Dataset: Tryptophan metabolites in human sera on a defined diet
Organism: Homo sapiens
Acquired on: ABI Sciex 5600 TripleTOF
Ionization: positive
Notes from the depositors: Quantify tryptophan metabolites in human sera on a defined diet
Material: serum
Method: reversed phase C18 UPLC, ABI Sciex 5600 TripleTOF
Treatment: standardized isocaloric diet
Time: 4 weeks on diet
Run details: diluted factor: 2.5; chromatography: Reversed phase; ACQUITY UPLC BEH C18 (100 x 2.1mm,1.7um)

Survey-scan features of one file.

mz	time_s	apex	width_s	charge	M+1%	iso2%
313.069	472	1.0e2	30	-	-	-
187.115	472	9.7e1	18	-	-	-
155.097	472	8.8e1	23	-	-	-
87.948	472	8.0e1	39	-	-	-
81.943	472	6.4e1	18	-	-	-
157.137	474	4.4e2	7	-	-	-
121.112	474	2.9e2	14	-	-	-
188.089	474	2.3e2	11	-	-	-
120.091	474	1.8e2	14	-	-	-
325.200	474	1.5e2	30	-	-	-
314.195	474	1.5e2	14	-	-	-
228.221	474	8.7e1	14	-	-	-
220.135	476	3.0e2	55	-	-	-
313.257	476	1.9e2	14	-	-	-
225.138	476	1.6e2	16	-	-	-
237.174	476	1.2e2	23	-	-	-
182.981	476	1.2e2	41	-	-	-
200.095	476	1.0e2	30	-	-	-
262.886	476	1.0e2	16	-	-	-
222.174	476	9.2e1	18	-	-	-
215.995	476	8.1e1	16	-	-	-
192.122	478	6.0e2	9	-	-	-
229.165	478	3.4e2	18	-	-	-
225.984	478	7.1e1	16	-	-	-
202.129	478	6.8e1	28	-	-	-
198.098	478	5.5e1	21	-	-	-
82.020	478	5.2e1	28	-	-	-
126.972	481	3.3e2	34	-	-	-
122.974	481	2.0e2	32	-	-	-
115.950	481	1.4e2	28	-	-	-
155.017	481	8.9e1	25	-	-	-
131.962	481	8.7e1	28	-	-	-
144.010	481	8.0e1	11	-	-	-
108.970	481	4.2e1	23	-	-	-
233.103	483	4.2e2	9	-	-	-
69.998	483	3.5e2	44	-	-	-
383.312	483	2.6e2	12	-	-	-
149.073	483	1.9e2	9	-	-	-
371.357	483	1.2e2	9	-	-	-
199.118	483	1.2e2	25	-	-	-
293.166	483	7.8e1	21	-	-	-
96.052	483	7.2e1	14	-	-	-
147.093	483	4.1e1	18	-	-	-
234.117	485	6.0e2	14	-	-	-
341.134	485	5.8e2	12	-	-	-
400.335	485	5.4e2	9	-	-	-
353.358	485	4.9e2	14	-	-	-
209.102	485	4.4e2	11	-	-	-
155.122	485	4.1e2	12	-	-	-
141.972	485	4.0e2	23	-	-	-
327.179	485	3.9e2	9	-	-	-
185.135	485	3.6e2	12	-	-	-
327.121	485	3.6e2	9	-	-	-
236.967	485	2.9e2	11	-	-	-
165.107	485	2.6e2	16	-	-	-
171.166	485	2.6e2	16	-	-	-
124.097	485	2.6e2	51	-	-	-
241.168	485	2.5e2	7	-	-	-
234.007	485	2.5e2	9	-	-	-
241.279	485	2.4e2	57	-	-	-
159.979	485	2.4e2	48	-	-	-
161.030	485	2.3e2	16	-	-	-
171.098	485	2.1e2	21	-	-	-
295.185	485	2.0e2	18	-	-	-
99.957	485	2.0e2	12	-	-	-
110.970	485	1.8e2	9	-	-	-
243.913	485	1.8e2	12	-	-	-
179.087	485	1.8e2	16	-	-	-
199.191	485	1.7e2	16	-	-	-
100.084	485	1.7e2	16	-	-	-
257.275	485	1.7e2	16	-	-	-
217.883	485	1.7e2	12	-	-	-
128.082	485	1.7e2	12	-	-	-
181.141	485	1.5e2	16	-	-	-
135.957	485	1.4e2	34	-	-	-
223.091	485	1.3e2	12	-	-	-
102.961	485	1.3e2	12	-	-	-
258.916	485	1.3e2	9	-	-	-
375.243	485	1.3e2	12	-	-	-
137.072	485	1.2e2	14	-	-	-
158.097	485	1.0e2	23	-	-	-
206.109	485	9.4e1	11	-	-	-
227.153	488	5.9e2	14	-	-	-
213.133	488	3.7e2	25	-	-	-
151.090	488	1.6e2	14	-	-	-
211.156	488	1.5e2	28	-	-	-
171.015	488	1.2e2	21	-	-	-
163.128	488	1.1e2	30	-	-	-
135.129	488	1.0e2	18	-	-	-
139.089	490	1.2e2	11	-	-	-
177.109	492	2.8e2	14	-	-	-
311.184	492	2.5e2	16	-	-	-
235.159	492	8.8e1	60	-	-	-
193.105	492	7.2e1	16	-	-	-
237.136	495	6.0e2	7	-	-	-
133.114	495	1.0e2	11	-	-	-
165.079	495	5.2e1	23	-	-	-
281.168	497	2.1e2	16	1	23	-
183.121	497	1.9e2	34	-	-	-
303.918	497	6.1e1	25	-	-	-
449.327	501	4.0e2	14	1	29	-
121.112	501	2.9e2	9	-	-	-
219.127	501	1.7e2	18	-	-	-
141.003	501	1.1e2	28	-	-	-
172.010	501	7.2e1	25	-	-	-
138.001	501	5.0e1	25	-	-	-
135.093	501	4.7e1	16	-	-	-
305.195	504	1.6e2	21	-	-	-
186.135	504	1.5e2	16	-	-	-
352.354	506	3.8e2	18	-	-	-
271.183	506	2.7e2	21	-	-	-
191.126	506	2.0e2	16	-	-	-
427.343	506	1.6e2	16	-	-	-
233.139	506	1.0e2	18	-	-	-
351.345	506	8.5e1	14	-	-	-
158.133	506	7.6e1	30	-	-	-
157.100	506	7.0e1	23	-	-	-
68.998	506	5.5e1	32	-	-	-
144.997	506	5.4e1	12	-	-	-
121.039	506	5.3e1	23	-	-	-
158.097	506	4.6e1	16	-	-	-
84.966	508	2.7e2	14	-	-	-
140.106	508	2.3e2	14	-	-	-
94.073	508	1.9e2	16	-	-	-
91.061	508	1.9e2	18	-	-	-
101.949	508	1.8e2	9	-	-	-
138.989	508	1.0e2	37	-	-	-
84.952	508	6.1e1	14	-	-	-
83.946	508	6.0e1	37	-	-	-
79.005	508	5.8e1	21	-	-	-
172.150	511	1.5e2	18	-	-	-
97.073	513	1.2e2	21	-	-	-
187.083	513	1.2e2	21	-	-	-
97.974	515	2.3e2	7	-	-	-
493.361	515	2.0e2	23	-	-	-
383.341	515	1.2e2	25	-	-	-
309.203	515	9.2e1	21	-	-	-
237.174	515	7.1e1	16	-	-	-
180.006	518	4.5e2	9	-	-	-
226.994	518	3.2e2	9	-	-	-
259.973	518	2.9e2	9	-	-	-
247.064	518	1.7e2	9	-	-	-
206.034	518	1.6e2	9	-	-	-
109.074	518	7.3e1	30	-	-	-
135.093	520	5.9e2	11	-	-	-
143.120	520	5.0e2	14	-	-	-
193.142	520	4.6e2	9	-	-	-
233.100	520	1.8e2	18	-	-	-
199.103	520	1.7e2	12	-	-	-
93.077	520	1.3e2	18	-	-	-
81.076	520	1.2e2	39	-	-	-
111.090	520	1.1e2	7	-	-	-
175.130	520	8.5e1	25	-	-	-
241.131	522	1.1e2	11	-	-	-
225.134	524	5.2e2	14	-	-	-
139.125	524	4.8e2	9	-	-	-
127.124	524	3.2e2	9	-	-	-
375.280	524	2.1e2	18	-	-	-
195.121	524	2.1e2	9	-	-	-
353.296	524	1.0e2	14	-	-	-
153.106	529	5.0e2	11	-	-	-
342.131	529	3.8e2	21	-	-	-
107.095	529	3.4e2	14	-	-	-
237.133	529	1.7e2	16	-	-	-
271.143	529	1.4e2	12	-	-	-
369.397	529	1.2e2	18	-	-	-
111.054	529	7.1e1	21	-	-	-
251.190	531	6.9e1	16	-	-	-
170.111	531	5.4e1	16	-	-	-
209.139	536	2.2e2	23	-	-	-
253.170	538	3.2e2	23	-	-	-
199.119	538	1.4e2	14	-	-	-
420.317	538	1.0e2	16	-	-	-
175.994	538	7.5e1	62	-	-	-
125.997	538	7.2e1	37	-	-	-
135.129	538	6.0e1	69	-	-	-
279.154	541	3.8e2	16	-	-	-
113.973	541	3.4e2	51	-	-	-
359.215	541	3.4e2	16	-	-	-
236.194	541	3.3e2	69	-	-	-
338.272	541	3.1e2	21	-	-	-
147.130	541	2.3e2	11	-	-	-
399.211	541	2.1e2	21	-	-	-
157.982	541	2.1e2	25	-	-	-
181.103	541	2.0e2	37	-	-	-
339.217	541	1.7e2	18	-	-	-
301.197	541	1.4e2	28	-	-	-
297.203	541	1.3e2	28	-	-	-
305.195	541	1.2e2	18	-	-	-
157.100	541	1.1e2	25	-	-	-
225.983	541	1.1e2	16	-	-	-
154.101	541	1.0e2	18	-	-	-
158.019	541	9.4e1	23	-	-	-
179.127	541	8.5e1	18	-	-	-
133.040	541	8.2e1	21	-	-	-
111.971	541	7.5e1	23	-	-	-
355.151	541	7.4e1	37	-	-	-
138.000	541	4.6e1	21	-	-	-
183.157	543	6.3e2	14	-	-	-
240.185	543	2.8e2	14	-	-	-
139.124	543	2.6e2	30	-	-	-
165.144	543	2.5e2	18	-	-	-
71.934	543	2.3e2	62	-	-	-
69.049	543	2.2e2	25	-	-	-
56.968	543	1.3e2	108	-	-	-
397.326	543	9.5e1	21	-	-	-
85.947	543	8.5e1	154	-	-	-
158.135	543	6.6e1	18	-	-	-
371.145	543	6.6e1	16	-	-	-
79.005	543	5.4e1	18	-	-	-
135.057	543	4.2e1	16	-	-	-
277.172	547	3.2e2	18	-	-	-
237.174	547	2.5e2	18	-	-	-
69.998	547	2.2e2	60	-	-	-
213.135	547	1.2e2	41	-	-	-
73.950	547	9.0e1	55	-	-	-
85.001	547	7.9e1	124	-	-	-
158.097	547	7.2e1	18	-	-	-
68.998	547	6.6e1	53	-	-	-
110.018	547	6.3e1	32	-	-	-
300.178	550	6.3e2	14	-	-	-
335.166	550	5.8e2	21	-	-	-
115.974	550	5.5e2	44	-	-	-
195.933	550	5.3e2	25	-	-	-
341.198	550	5.0e2	9	-	-	-
221.140	550	4.7e2	12	-	-	-
219.198	550	4.5e2	12	-	-	-
130.062	550	4.4e2	16	-	-	-
193.106	550	4.2e2	12	-	-	-
124.098	550	4.1e2	18	-	-	-
99.976	550	3.8e2	23	-	-	-
141.972	550	3.8e2	25	-	-	-
190.953	550	3.7e2	30	-	-	-
211.154	550	3.7e2	18	-	-	-
153.107	550	3.5e2	12	-	-	-
241.279	550	3.5e2	12	-	-	-
310.154	550	3.4e2	23	-	-	-
169.141	550	3.3e2	12	-	-	-
267.189	550	3.1e2	14	-	-	-
341.134	550	3.1e2	44	-	-	-
235.159	550	2.9e2	14	-	-	-
227.152	550	2.9e2	9	-	-	-
139.087	550	2.8e2	14	-	-	-
179.123	550	2.6e2	9	-	-	-
393.342	550	2.5e2	16	-	-	-
140.082	550	2.4e2	12	-	-	-
287.179	550	2.4e2	23	-	-	-
102.022	550	2.2e2	12	-	-	-
234.007	550	2.2e2	14	-	-	-
279.190	550	2.1e2	37	-	-	-
123.128	550	2.1e2	14	-	-	-
141.002	550	2.1e2	25	-	-	-
107.958	550	2.0e2	12	-	-	-
219.128	550	1.9e2	9	-	-	-
136.125	550	1.9e2	14	-	-	-
91.061	550	1.8e2	23	-	-	-
161.029	550	1.8e2	23	-	-	-
90.515	550	1.8e2	18	-	-	-
184.903	550	1.7e2	32	-	-	-
116.983	550	1.7e2	18	-	-	-
225.282	550	1.4e2	28	-	-	-
121.077	550	1.4e2	14	-	-	-
91.513	550	1.4e2	21	-	-	-
90.954	550	1.2e2	23	-	-	-
84.050	550	1.2e2	64	-	-	-
145.968	550	1.2e2	78	-	-	-
144.010	550	1.1e2	18	-	-	-
172.009	550	8.3e1	23	-	-	-
186.975	552	3.5e2	41	-	-	-
197.139	552	2.0e2	14	-	-	-
137.074	552	1.1e2	28	-	-	-
307.186	552	1.0e2	16	-	-	-
137.108	552	5.5e1	16	-	-	-
241.170	554	3.3e2	23	-	-	-
129.064	554	3.1e2	14	-	-	-
128.963	554	2.9e2	23	-	-	-
181.142	554	2.4e2	14	-	-	-
293.170	554	2.3e2	21	-	-	-
110.069	554	1.8e2	23	-	-	-
299.176	554	1.8e2	28	-	-	-
94.973	554	1.8e2	48	-	-	-
202.130	554	9.1e1	16	-	-	-
166.104	554	8.3e1	44	-	-	-
281.084	554	6.5e1	16	-	-	-
84.003	557	1.8e2	179	-	-	-
292.222	557	1.7e2	25	-	-	-
384.344	557	8.0e1	25	-	-	-
155.086	559	3.9e2	16	-	-	-
55.937	559	3.7e2	28	-	-	-
220.136	559	3.4e2	25	-	-	-
325.200	559	3.0e2	32	-	-	-
117.969	559	2.7e2	28	-	-	-
100.084	559	2.1e2	11	-	-	-
99.957	559	1.7e2	18	-	-	-
86.103	559	1.2e2	60	-	-	-
255.188	561	4.5e2	23	-	-	-
183.120	564	1.9e2	12	-	-	-
132.077	564	1.5e2	18	-	-	-
155.097	564	1.1e2	12	-	-	-
363.120	564	8.7e1	14	-	-	-
251.193	564	8.7e1	32	-	-	-
271.181	564	7.6e1	39	-	-	-
253.169	566	2.8e2	9	-	-	-
312.289	566	9.1e1	28	-	-	-
282.170	566	7.7e1	21	-	-	-
185.110	566	7.4e1	25	-	-	-
175.130	566	6.4e1	23	-	-	-
186.004	566	5.3e1	51	-	-	-
127.086	566	5.1e1	23	-	-	-
89.947	568	6.1e2	51	-	-	-
217.129	568	5.4e2	25	-	-	-
145.944	568	4.7e2	51	-	-	-
97.969	568	4.2e2	18	-	-	-
316.283	568	4.1e2	9	-	-	-
485.392	568	3.6e2	9	-	-	-
226.206	568	3.3e2	9	-	-	-
205.109	568	3.3e2	41	-	-	-
351.222	568	3.0e2	11	-	-	-
194.137	568	3.0e2	18	-	-	-
352.353	568	2.9e2	41	-	-	-
100.965	568	2.9e2	48	-	-	-
114.101	568	2.8e2	39	-	-	-
293.168	568	2.3e2	18	-	-	-
114.981	568	2.3e2	44	-	-	-
149.107	568	1.8e2	32	-	-	-
133.113	568	1.8e2	18	-	-	-
171.096	568	1.7e2	28	-	-	-
252.132	568	1.6e2	16	-	-	-
369.396	568	1.4e2	48	-	-	-
235.122	568	1.4e2	41	-	-	-
99.053	568	1.3e2	11	-	-	-
158.018	568	1.3e2	44	-	-	-
268.133	568	1.3e2	21	-	-	-
144.115	568	1.2e2	30	-	-	-
310.273	568	1.1e2	34	-	-	-
381.235	568	1.1e2	18	-	-	-
131.129	568	1.0e2	16	-	-	-
293.137	568	9.6e1	14	-	-	-
351.346	568	9.4e1	25	-	-	-
113.044	568	9.4e1	62	-	-	-
239.095	568	8.7e1	18	-	-	-
109.074	568	8.4e1	23	-	-	-
255.261	568	8.4e1	18	-	-	-
101.949	568	8.2e1	53	-	-	-
207.196	568	8.1e1	25	-	-	-
130.097	568	6.4e1	9	-	-	-
274.123	570	5.6e2	23	-	-	-
302.174	570	3.2e2	34	-	-	-
195.157	570	2.3e2	25	-	-	-
172.151	570	1.4e2	16	-	-	-
327.181	570	1.4e2	28	-	-	-
267.188	570	1.4e2	16	-	-	-
303.177	570	1.2e2	18	-	-	-
169.103	570	1.1e2	44	-	-	-
465.503	570	1.1e2	30	-	-	-
182.981	570	9.6e1	64	-	-	-
113.069	570	6.9e1	18	-	-	-
250.169	573	6.2e2	14	-	-	-
413.229	573	6.0e2	9	-	-	-
294.277	573	5.6e2	18	-	-	-
214.203	573	4.9e2	11	-	-	-
387.249	573	3.6e2	14	-	-	-
236.963	573	3.4e2	14	-	-	-
159.979	573	3.2e2	16	-	-	-
158.133	573	2.9e2	9	-	-	-
249.138	573	2.6e2	14	-	-	-
327.115	573	2.2e2	21	-	-	-
291.156	573	1.7e2	11	-	-	-
131.980	573	1.5e2	28	-	-	-
234.117	573	1.5e2	62	-	-	-
336.168	573	1.4e2	41	-	-	-
403.141	573	1.3e2	9	-	-	-
177.110	573	1.3e2	14	-	-	-
221.174	573	1.2e2	18	-	-	-
369.233	575	3.2e2	21	-	-	-
55.011	575	3.0e2	60	-	-	-
209.103	575	1.3e2	21	-	-	-
368.284	575	9.8e1	21	-	-	-
126.066	575	8.0e1	48	-	-	-
206.110	575	8.0e1	34	-	-	-
307.187	577	3.1e2	14	-	-	-
151.126	577	2.1e2	9	-	-	-
155.121	577	2.0e2	28	-	-	-
221.107	577	1.7e2	18	-	-	-
70.996	577	1.3e2	60	-	-	-
133.942	577	8.6e1	71	-	-	-
313.199	580	1.0e2	21	-	-	-
350.270	582	5.4e2	11	-	-	-
315.169	582	4.4e2	16	-	-	-
207.160	582	2.3e2	11	-	-	-
139.088	582	2.1e2	12	-	-	-
265.172	582	1.8e2	34	-	-	-
293.173	582	1.0e2	28	-	-	-
339.312	582	7.0e1	18	-	-	-
86.067	582	5.4e1	44	-	-	-
197.102	584	4.7e2	9	-	-	-
283.220	584	3.6e2	14	-	-	-
263.155	584	3.3e2	12	-	-	-
97.974	584	2.4e2	12	-	-	-
279.234	584	2.0e2	21	-	-	-
